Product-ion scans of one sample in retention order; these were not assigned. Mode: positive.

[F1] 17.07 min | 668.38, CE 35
381.23 4
383.29 7
409.12 32
425.27 5
426.29 12
427.26 11
437.32 9
494.44 4
495.38 8
496.39 29
521.54 4
522.36 8
539.49 6
540.43 6
615.45 4
622.49 3
623.51 23
624.48 96
632.45 6
633.51 4
649.72 36
650.53 100

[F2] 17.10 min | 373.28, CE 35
129.10 25
130.14 31
147.10 100
199.09 22
227.10 23
242.16 5
260.19 24
338.31 7
354.48 5
355.17 9
356.17 2
357.15 20
364.56 2

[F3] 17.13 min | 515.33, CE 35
158.14 10
175.07 51
208.12 5
214.15 8
225.00 17
242.04 49
257.13 77
271.15 11
274.25 19
324.22 5
341.18 25
367.27 12
368.29 12
382.30 8
385.38 12
402.38 6
463.37 7
479.84 9
480.56 50
481.44 61
497.58 38
498.46 100

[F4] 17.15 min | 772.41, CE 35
635.97 3
636.58 15
652.46 16
658.54 100
674.56 7
753.88 7
754.55 13

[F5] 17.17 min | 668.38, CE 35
381.31 5
383.37 7
408.31 6
409.36 32
425.43 4
426.39 12
427.27 13
436.67 4
437.38 8
495.34 8
496.37 30
522.30 10
524.28 5
539.57 6
540.44 8
606.43 6
622.77 4
623.64 24
624.51 96
632.33 7
649.64 26
650.47 100

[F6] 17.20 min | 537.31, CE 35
381.26 22
476.58 5
477.45 46
478.40 2
519.35 100
520.40 5

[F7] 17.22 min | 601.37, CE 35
186.16 9
204.09 21
271.15 11
299.23 30
317.29 18
339.19 11
353.29 26
356.30 16
370.19 45
374.35 28
398.16 32
410.34 17
413.40 9
427.26 26
431.33 100
437.46 26
455.45 17
473.39 15
565.54 17
566.55 37
582.55 11
583.44 68

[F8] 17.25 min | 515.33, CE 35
158.17 9
175.12 53
208.11 6
214.12 8
225.09 14
242.16 49
257.14 75
271.22 12
274.20 19
324.21 7
325.17 6
341.21 23
367.23 14
368.22 12
382.39 7
385.46 9
402.32 6
463.36 7
480.36 49
481.33 72
497.55 36
498.40 100

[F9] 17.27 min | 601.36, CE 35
204.12 19
271.21 9
285.23 10
299.08 31
317.32 17
339.22 9
353.21 22
356.15 18
370.23 43
374.31 19
398.21 32
410.36 16
413.40 11
427.34 29
431.44 100
437.32 28
455.25 19
473.36 12
565.58 17
566.46 32
582.97 27
583.60 54

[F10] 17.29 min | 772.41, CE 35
636.55 16
652.58 15
658.55 100
674.43 5
753.57 3
754.50 20

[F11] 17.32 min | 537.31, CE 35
381.25 24
477.37 47
478.51 2
518.75 7
519.37 100
520.36 5

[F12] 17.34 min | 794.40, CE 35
658.54 100
674.50 4
679.70 6
680.57 15
689.47 2
690.47 3
736.77 3
758.40 2
774.53 3
775.57 4
776.44 13

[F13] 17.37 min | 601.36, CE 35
204.23 18
271.20 8
282.09 9
285.11 8
299.11 33
317.32 15
339.26 11
353.26 20
356.38 14
370.36 43
374.40 16
398.23 30
410.30 18
427.43 19
431.34 100
437.43 21
455.38 16
473.42 9
565.37 13
566.50 33
582.83 16
583.51 50

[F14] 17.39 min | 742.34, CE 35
277.13 14
278.12 19
364.21 10
379.22 14
408.26 14
413.08 25
429.18 13
447.25 14
448.29 16
466.30 100
485.17 12
502.29 12
520.28 25
560.17 19
578.46 16
596.48 12
694.53 13
705.88 11
706.50 49
707.49 13
723.67 20
724.49 82

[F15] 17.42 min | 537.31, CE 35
381.25 22
477.31 46
478.34 2
519.37 100
520.34 5

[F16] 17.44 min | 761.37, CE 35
275.11 4
403.24 8
456.16 4
457.14 6
470.45 3
474.32 12
487.45 4
570.34 3
646.61 3
647.53 4
652.51 3
653.61 3
670.43 21
694.39 3
696.40 7
724.40 3
725.26 5
726.43 8
727.42 11
742.62 15
743.65 24
744.51 100

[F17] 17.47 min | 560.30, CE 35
275.19 31
286.09 5
301.05 7
312.13 9
368.19 11
369.30 6
386.16 11
390.21 13
396.18 5
414.41 7
428.24 4
440.34 16
441.35 4
479.31 5
499.36 100
500.32 30
517.30 12
524.56 8
525.49 11
541.53 10
542.42 22
550.59 5

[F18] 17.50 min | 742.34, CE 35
277.04 17
278.15 15
315.07 9
379.31 14
402.13 10
408.32 13
413.34 20
429.20 9
447.19 14
448.34 16
466.26 100
485.19 10
502.19 12
520.36 28
560.23 14
578.38 16
595.62 9
694.48 11
705.50 10
706.42 49
707.43 12
724.30 82

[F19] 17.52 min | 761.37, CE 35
386.19 3
403.07 6
456.41 3
457.30 6
474.16 14
487.36 4
570.33 6
647.45 6
652.43 3
670.46 19
696.53 7
717.47 3
724.44 3
725.41 5
726.46 6
727.51 10
730.59 8
739.06 10
740.23 5
742.51 10
743.60 27
744.50 100

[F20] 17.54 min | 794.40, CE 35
658.54 100
674.61 3
679.50 4
680.50 18
689.43 3
690.46 3
737.24 3
756.52 2
758.46 2
774.56 3
775.59 5
776.49 16

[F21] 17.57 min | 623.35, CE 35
495.40 100
588.44 3
604.42 4
605.45 5

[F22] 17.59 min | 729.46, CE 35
299.15 6
356.32 6
374.29 6
413.38 13
431.40 21
498.51 7
508.41 8
526.39 49
530.42 23
565.55 10
583.59 21
600.25 5
601.43 100
638.39 6
690.48 51
691.47 39
692.54 15
693.53 16
707.50 5
711.02 19
711.65 87
712.64 11

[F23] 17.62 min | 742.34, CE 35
277.10 15
278.18 13
315.25 10
379.22 10
408.23 15
413.29 26
429.22 13
447.13 16
448.28 17
466.25 100
485.35 13
502.24 14
520.38 27
560.35 14
578.44 14
595.34 9
596.44 9
694.46 10
706.45 47
707.41 11
723.65 18
724.44 66

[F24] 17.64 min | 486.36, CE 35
147.09 10
197.20 9
199.19 17
227.04 51
242.14 24
243.20 4
260.30 100
295.19 10
337.41 5
340.27 10
355.33 12
358.44 3
373.31 11
392.09 2
429.09 3
440.59 3
450.21 4
467.71 14
468.48 20
469.40 10
476.03 3
477.07 4

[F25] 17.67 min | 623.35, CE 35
460.38 2
495.34 100
588.58 3
604.59 3
605.50 5

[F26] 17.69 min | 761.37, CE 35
275.14 4
403.23 8
456.40 3
457.30 5
474.20 12
646.47 3
647.47 6
652.55 4
653.47 4
670.48 19
694.39 4
696.46 7
725.44 4
726.54 6
727.49 10
730.38 7
731.15 3
739.31 7
740.26 4
742.41 10
743.37 23
744.45 100

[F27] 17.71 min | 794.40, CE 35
657.94 12
658.56 100
674.49 4
679.36 4
680.47 19
689.32 3
690.47 3
698.16 2
736.85 3
756.44 3
758.38 4
774.70 4
775.59 6
776.41 18
777.27 3

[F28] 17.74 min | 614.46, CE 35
197.21 10
224.28 6
225.33 2
227.06 5
242.20 5
260.32 5
320.38 5
327.27 6
337.24 23
338.26 5
355.29 31
373.25 23
440.47 21
450.44 26
451.37 5
468.48 100
486.50 48
596.52 80
597.48 4

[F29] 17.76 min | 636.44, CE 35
395.34 12
462.51 3
508.48 100
618.51 3

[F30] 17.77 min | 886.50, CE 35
325.19 17
340.30 7
408.33 6
439.22 8
522.38 6
523.42 8
540.36 13
558.43 100
618.48 13
635.43 20
636.43 34
653.42 26
654.52 6
655.48 9
672.49 42
705.46 6
722.49 7
723.47 7
740.49 7
842.69 9
868.63 17
869.68 7

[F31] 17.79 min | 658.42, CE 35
191.11 3
303.16 12
304.15 8
349.40 12
371.42 3
377.38 4
416.37 51
417.33 11
462.38 100
490.34 7
530.47 8
614.55 13
638.56 8
640.53 6

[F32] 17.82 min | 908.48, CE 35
647.48 8
675.50 3
677.40 2
718.52 2
736.52 14
762.54 7
780.47 100
864.60 18
890.63 5
891.64 3

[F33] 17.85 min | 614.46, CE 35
197.18 9
224.17 6
225.11 2
227.02 4
242.14 6
260.21 6
320.23 5
327.29 5
337.33 23
338.33 6
340.14 3
355.30 30
373.38 24
423.51 2
440.40 21
450.41 24
451.39 5
468.43 100
486.46 48
596.52 73
597.51 3

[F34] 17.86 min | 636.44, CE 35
395.40 13
462.41 3
508.41 100
618.52 4

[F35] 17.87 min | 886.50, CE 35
325.24 17
333.29 7
340.17 8
408.34 6
439.27 9
522.37 6
523.41 9
540.43 12
554.37 6
558.43 100
618.31 20
635.39 18
636.40 36
653.40 29
655.40 9
672.45 44
722.44 7
723.45 7
740.46 9
842.57 13
868.63 18
869.60 9

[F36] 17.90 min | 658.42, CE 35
191.09 3
303.24 12
304.28 8
349.34 13
376.34 3
377.39 4
416.29 53
417.32 10
462.42 100
490.39 8
530.57 9
614.50 14
638.49 11
639.77 2
640.58 6

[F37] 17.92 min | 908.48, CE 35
452.28 2
647.44 7
675.44 3
677.45 2
736.52 14
762.51 7
780.54 100
864.56 17
890.61 6
891.68 2

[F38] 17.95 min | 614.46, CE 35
197.19 11
224.24 6
225.27 2
227.14 4
242.26 5
260.33 5
320.23 4
327.31 5
337.29 22
338.34 5
340.27 2
355.26 31
373.32 25
423.44 2
440.54 22
450.43 25
451.36 6
468.48 100
486.51 50
596.50 81
597.61 3

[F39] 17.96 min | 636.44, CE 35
395.34 12
462.53 3
508.45 100
618.51 3

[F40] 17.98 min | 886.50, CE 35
325.21 15
333.32 7
340.28 7
408.29 6
439.31 7
522.32 6
523.41 8
540.43 12
558.39 100
618.31 18
635.35 20
636.38 36
653.38 27
655.48 10
672.43 39
705.48 6
722.44 7
723.46 6
740.67 8
842.66 11
868.55 21
869.53 9

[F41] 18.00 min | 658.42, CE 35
191.00 3
303.26 11
304.21 9
349.30 14
376.44 3
377.34 3
416.36 50
417.36 10
462.42 100
463.41 2
490.57 7
529.82 3
530.51 8
614.54 14
638.51 32
639.85 3
640.64 8

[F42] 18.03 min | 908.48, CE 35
452.42 2
647.43 7
675.56 3
677.47 3
718.48 2
736.44 13
762.52 8
780.50 100
864.61 18
890.63 5
891.62 2

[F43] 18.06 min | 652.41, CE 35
297.19 9
365.40 4
367.29 5
410.32 23
411.38 5
443.38 2
462.39 5
478.40 58
480.36 18
505.71 3
506.53 12
511.42 16
521.47 2
523.40 8
524.42 28
608.56 74
624.57 15
634.45 100

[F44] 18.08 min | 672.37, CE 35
305.12 15
322.20 29
323.25 11
325.18 8
333.31 17
340.20 41
411.39 8
421.27 14
422.35 23
439.27 43
443.35 14
444.31 21
461.38 22
508.33 8
509.39 8
525.56 9
526.39 20
558.55 23
637.43 15
653.29 12
654.43 100
655.45 100

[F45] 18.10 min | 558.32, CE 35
226.07 80
234.21 9
297.06 7
307.14 6
315.10 14
325.17 100
332.61 8
333.27 78
343.32 6
394.26 24
412.27 50
430.34 26
443.56 7
444.32 11
461.23 9
471.39 9
522.34 10
523.45 59
539.66 18
540.38 91
541.32 13
549.10 10

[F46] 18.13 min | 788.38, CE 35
530.33 5
568.31 2
641.38 9
642.48 5
652.52 100
658.61 9
659.43 40
660.45 13
674.52 96
690.47 4
696.39 5
743.56 4
744.54 6
769.42 21
770.46 15

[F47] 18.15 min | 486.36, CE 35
147.15 10
197.17 6
199.17 16
225.12 2
227.14 48
242.10 23
243.26 4
260.18 100
295.25 10
340.23 7
373.33 9
468.43 2

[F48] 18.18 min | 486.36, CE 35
147.08 10
197.19 7
199.13 17
227.06 48
242.18 23
243.27 3
260.23 100
295.23 11
340.16 8
373.25 11
468.29 3

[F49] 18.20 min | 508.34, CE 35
267.14 7
380.34 100
395.35 8
490.44 2

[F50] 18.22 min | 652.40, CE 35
297.25 8
365.24 6
367.41 4
410.27 24
411.28 4
462.38 5
478.38 56
480.38 16
505.76 2
506.42 11
511.49 15
523.62 10
524.41 23
608.50 75
624.54 15
634.42 100

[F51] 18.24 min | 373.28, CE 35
129.02 22
130.03 29
147.04 100
199.18 25
227.07 21
242.18 4
260.20 21
277.21 2
338.27 6
355.10 14
356.13 3
357.04 23
363.27 3
364.07 3

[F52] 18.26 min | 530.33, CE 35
191.09 10
201.11 5
288.21 100
304.20 9
334.36 7
356.34 2
401.32 4
409.32 3
417.35 4
427.31 4
485.64 2
486.48 11
494.45 3
510.36 4
512.38 93
513.39 3
520.74 3
521.68 3

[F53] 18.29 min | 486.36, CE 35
147.18 10
197.25 7
199.20 16
227.07 50
242.15 23
243.13 3
260.19 100
295.14 11
340.10 8
373.31 11
468.34 2

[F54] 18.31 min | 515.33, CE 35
158.04 9
175.11 49
214.14 7
225.15 11
242.10 46
257.16 69
271.15 13
274.17 20
324.27 6
341.18 23
367.28 12
368.34 9
382.18 7
385.36 9
402.42 6
463.30 7
479.80 9
480.47 47
481.41 62
496.72 7
497.55 33
498.40 100

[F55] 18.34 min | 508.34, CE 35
267.18 7
380.33 100
395.31 9
490.42 2

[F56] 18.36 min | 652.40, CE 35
297.18 8
365.38 6
367.27 4
410.30 23
411.30 5
443.46 2
462.46 4
478.38 58
480.02 4
480.62 13
505.66 3
506.44 12
511.40 16
523.44 8
524.45 25
608.57 76
624.54 17
634.49 100

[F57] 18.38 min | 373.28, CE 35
129.07 22
130.03 28
147.00 100
199.16 23
227.05 21
242.25 5
259.31 2
260.24 26
277.16 3
338.25 5
354.52 6
355.18 13
356.60 10
357.22 16
364.02 4

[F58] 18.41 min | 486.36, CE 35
147.06 9
197.17 6
199.17 15
225.13 2
227.06 48
242.10 22
243.11 3
260.15 100
295.09 11
340.08 8
373.29 10
468.42 3

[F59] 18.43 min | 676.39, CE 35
240.15 22
243.07 17
258.14 59
270.05 57
276.30 50
287.96 36
356.21 16
373.27 18
383.26 14
389.41 61
399.05 32
401.18 38
417.12 20
484.37 21
485.34 17
494.29 31
502.41 78
512.27 52
530.40 44
628.49 19
640.48 14
658.43 100

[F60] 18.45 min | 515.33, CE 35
158.02 9
175.17 46
208.15 4
214.11 5
225.12 14
242.11 42
257.13 68
271.17 9
274.28 18
324.26 5
325.27 5
341.29 18
367.21 11
368.23 12
382.29 5
385.27 11
463.43 6
479.81 8
480.53 45
481.44 53
497.43 28
498.43 100

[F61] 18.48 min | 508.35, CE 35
267.20 7
380.35 100
395.32 10
490.54 2

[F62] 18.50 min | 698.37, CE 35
395.38 2
423.28 3
441.35 2
540.38 2
552.35 10
570.33 100
668.55 2
680.47 8

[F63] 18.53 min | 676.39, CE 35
240.11 23
243.24 16
258.21 65
270.18 49
276.18 51
288.14 34
371.16 14
373.23 18
389.27 74
399.13 28
401.31 32
417.24 17
467.34 17
484.47 21
485.38 17
494.30 31
502.39 79
512.30 58
530.29 52
628.47 20
657.64 16
658.46 100

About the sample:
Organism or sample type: Homo sapiens
Mass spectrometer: Thermo LTQ XL
Method: gel loaded with 2ug_Protein
Fraction: gel slice J
Treatment: exercise on treadmill
Material: sweat
Run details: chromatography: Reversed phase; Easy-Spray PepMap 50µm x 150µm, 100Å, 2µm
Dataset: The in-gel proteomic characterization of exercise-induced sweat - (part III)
